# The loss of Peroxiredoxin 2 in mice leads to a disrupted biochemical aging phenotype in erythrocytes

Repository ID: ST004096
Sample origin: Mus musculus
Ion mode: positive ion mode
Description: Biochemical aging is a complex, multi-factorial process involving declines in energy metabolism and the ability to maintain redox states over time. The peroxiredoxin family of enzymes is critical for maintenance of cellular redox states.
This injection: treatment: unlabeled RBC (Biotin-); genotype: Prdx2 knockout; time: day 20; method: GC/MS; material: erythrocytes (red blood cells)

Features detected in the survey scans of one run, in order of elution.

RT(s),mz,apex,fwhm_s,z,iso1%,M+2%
867,268.1,6.8e4,3,-,-,-
868,340.3,9.3e4,6,-,-,-
868,204.3,7.6e4,4,-,-,-
868,357.1,7.8e4,3,-,-,-
868,356.2,6.7e4,2,-,-,-
868,196.2,6.6e4,1,-,-,-
868,81.2,7.4e4,1,-,-,-
869,118.5,6.3e4,2,-,-,-
869,239.1,7.4e4,2,-,-,-
869,87.1,6.3e4,2,-,-,-
869,190.6,1.3e5,2,-,-,-
869,279.3,7.1e4,2,-,-,-
869,311.2,6.6e4,2,-,-,-
869,206.5,3.1e5,1,-,-,-
869,430.4,6.6e4,2,-,-,-
870,197.1,6.5e4,5,-,-,-
870,96.7,9.3e4,2,-,-,-
870,72.2,2.3e5,1,-,-,-
870,299.1,1.7e5,5,1,26,17
870,133.3,9.6e4,2,-,-,-
870,399.1,8.1e4,2,-,-,-
870,176.8,8.0e4,2,-,-,-
870,165.2,6.5e4,3,-,-,-
870,57.1,6.2e4,2,-,-,-
871,129.1,8.6e4,3,-,-,-
871,210.2,7.5e4,3,-,-,-
872,206.3,2.4e5,2,-,-,-
872,190.3,1.1e5,2,-,-,-
872,77.1,8.1e4,2,-,-,-
872,204.2,6.7e4,2,-,-,-
872,103.0,6.3e4,2,-,-,-
872,135.1,1.1e5,6,-,-,-
873,266.2,9.3e4,1,-,-,-
873,163.0,8.0e4,2,-,-,-
873,340.6,1.7e5,2,-,-,-
873,249.2,1.1e5,3,-,-,-
873,431.2,7.5e4,2,-,-,-
873,324.5,6.6e4,3,-,-,-
873,415.0,9.1e4,1,-,-,-
873,81.1,6.6e4,1,-,-,-
874,118.2,6.7e4,2,-,-,-
874,430.2,7.1e4,6,-,-,-
874,96.9,6.8e4,1,-,-,-
875,205.7,2.3e5,4,-,-,-
875,326.1,9.1e4,2,-,-,-
875,280.3,1.5e5,4,-,-,-
875,145.6,7.6e4,2,-,-,-
875,343.2,1.1e5,3,-,-,-
875,204.7,1.1e5,2,-,-,-
875,355.8,6.8e4,3,-,-,-
876,268.1,7.7e4,3,-,-,-
876,132.1,7.6e4,3,-,-,-
876,204.0,6.9e4,3,-,-,-
876,219.3,6.4e4,3,-,-,-
876,415.9,7.0e4,2,-,-,-
876,325.0,1.6e5,3,-,-,-
876,197.4,7.3e4,2,-,-,-
877,279.3,6.4e4,3,-,-,-
877,340.5,1.1e5,2,-,-,-
877,253.1,7.3e4,2,-,-,-
877,118.1,6.2e4,2,-,-,-
877,133.3,1.3e5,2,-,-,-
878,251.1,7.6e4,2,-,-,-
878,220.8,8.5e4,2,-,-,-
878,67.0,7.6e4,1,-,-,-
878,284.2,6.6e4,3,-,-,-
878,87.1,6.4e4,1,-,-,-
879,204.4,8.3e4,2,-,-,-
879,57.4,6.6e4,2,-,-,-
879,265.1,1.4e5,3,-,-,-
879,134.1,1.2e5,2,-,-,-
880,119.0,1.0e5,7,-,-,-
880,96.9,8.2e4,1,-,-,-
880,193.8,7.0e4,1,-,-,-
880,280.5,2.1e5,1,-,-,-
880,340.6,1.7e5,2,-,-,-
880,103.1,7.2e4,2,-,-,-
881,72.4,2.6e5,1,-,-,-
881,429.1,1.6e5,6,-,-,-
881,266.2,1.2e5,3,-,-,-
881,248.8,7.8e4,1,-,-,-
882,115.2,6.7e4,2,-,-,-
882,340.1,6.4e4,2,-,-,-
883,280.5,2.3e5,2,-,-,-
883,356.9,1.6e5,1,-,-,-
883,344.6,9.0e4,2,-,-,-
883,86.2,2.3e5,2,-,-,-
883,463.4,1.4e5,1,-,-,-
883,222.3,1.3e5,2,-,-,-
883,223.2,1.0e5,2,-,-,-
883,448.3,9.0e4,2,-,-,-
883,264.4,8.4e4,1,-,-,-
883,462.6,7.6e4,2,-,-,-
883,268.3,6.6e4,5,-,-,-
883,98.2,2.9e5,2,-,-,-
883,343.2,2.4e5,2,1,39,-
883,114.2,1.6e5,2,-,-,-
883,100.1,1.5e5,2,-,-,-
883,60.1,1.2e5,2,-,-,-
883,343.8,9.8e4,2,-,-,-
883,304.5,8.8e4,2,-,-,-
883,279.4,8.2e4,4,-,-,-
883,321.2,7.0e4,2,-,-,-
883,465.3,6.9e4,1,-,-,-
884,138.2,3.0e5,2,-,-,-
884,192.2,3.0e5,2,-,-,-
884,366.1,2.5e5,2,-,-,-
884,232.3,2.4e5,2,-,-,-
884,342.1,2.4e5,3,-,-,-
884,168.2,2.1e5,1,-,-,-
884,339.6,1.9e5,1,-,-,-
884,357.3,1.9e5,1,-,-,-
884,441.6,1.8e5,1,-,-,-
884,140.2,1.6e5,2,-,-,-
884,363.0,1.4e5,2,-,-,-
884,272.4,1.4e5,2,-,-,-
884,298.6,1.3e5,2,-,-,-
884,416.2,1.2e5,2,1,30,-
884,445.7,1.0e5,2,1,42,-
884,321.9,1.0e5,2,-,-,-
884,194.2,3.1e5,2,-,-,-
884,457.0,3.1e5,2,-,-,-
884,300.3,3.1e5,1,-,-,-
884,65.1,2.9e5,1,-,-,-
884,313.3,2.9e5,1,-,-,-
884,253.2,2.8e5,2,-,-,-
884,351.3,2.7e5,2,-,-,-
884,287.3,2.6e5,1,-,-,-
884,210.2,2.4e5,1,-,-,-
884,250.3,2.3e5,1,-,-,-
884,258.3,2.1e5,2,-,-,-
884,364.6,2.1e5,1,-,-,-
884,244.1,2.1e5,2,-,-,-
884,456.1,2.0e5,2,-,-,-
884,239.2,1.9e5,1,-,-,-
884,322.8,1.9e5,2,-,-,-
884,251.2,1.9e5,2,-,-,-
884,243.2,1.8e5,1,-,-,-
884,230.3,1.8e5,1,-,-,-
884,323.6,1.8e5,2,-,-,-
884,297.4,1.7e5,1,-,-,-
884,272.1,1.7e5,1,-,-,-
884,349.4,1.7e5,1,-,-,-
884,285.2,1.6e5,1,-,-,-
884,271.2,1.6e5,1,-,-,-
884,240.3,1.5e5,1,-,-,-
884,315.3,1.5e5,2,-,-,-
884,284.3,1.5e5,2,-,-,-
884,269.1,1.3e5,2,-,-,-
884,350.4,1.3e5,2,-,-,-
884,242.4,1.3e5,2,-,-,-
884,430.2,1.2e5,2,-,-,-
884,252.2,1.2e5,2,-,-,-
884,363.6,1.2e5,1,-,-,-
884,288.3,1.2e5,2,-,-,-
884,348.5,1.2e5,1,-,-,-
884,318.4,1.2e5,1,-,-,-
884,362.4,1.1e5,2,-,-,-
884,226.2,1.1e5,1,-,-,-
884,346.3,1.0e5,1,-,-,-
884,88.2,9.9e4,1,-,-,-
884,289.3,9.8e4,2,-,-,-
884,224.2,9.5e4,2,-,-,-
884,345.2,9.3e4,2,-,-,-
884,316.4,8.7e4,2,-,-,-
884,347.5,8.2e4,1,-,-,-
884,425.3,8.0e4,2,-,-,-
884,317.3,7.9e4,2,-,-,-
884,236.3,7.7e4,2,-,-,-
884,453.7,7.2e4,1,-,-,-
884,319.8,6.9e4,1,-,-,-
884,237.2,6.5e4,2,-,-,-
884,337.4,6.4e4,2,-,-,-
884,66.0,2.7e5,1,-,-,-
884,54.1,2.6e5,2,-,-,-
884,456.6,2.2e5,2,-,-,-
884,312.3,2.2e5,2,-,-,-
884,311.4,1.5e5,3,-,-,-
884,441.1,1.4e5,1,-,-,-
884,350.8,1.4e5,2,-,-,-
884,102.1,1.4e5,1,-,-,-
884,225.1,1.4e5,2,-,-,-
884,242.2,1.3e5,2,-,-,-
884,286.5,1.3e5,2,-,-,-
884,455.8,1.2e5,2,-,-,-
884,87.1,1.2e5,2,-,-,-
884,415.1,1.1e5,4,-,-,-
884,238.0,9.0e4,3,-,-,-
884,387.4,7.5e4,1,-,-,-
884,350.0,7.2e4,3,-,-,-
884,268.0,7.2e4,4,-,-,-
884,320.4,6.5e4,2,-,-,-
885,401.1,6.4e4,4,-,-,-
886,279.9,8.0e4,3,-,-,-
886,132.0,7.8e4,4,-,-,-
886,267.2,2.1e5,8,-,-,-
886,296.2,6.8e4,1,-,-,-
887,489.1,7.9e4,1,-,-,-
887,175.3,7.1e4,1,-,-,-
887,354.0,6.3e4,1,-,-,-
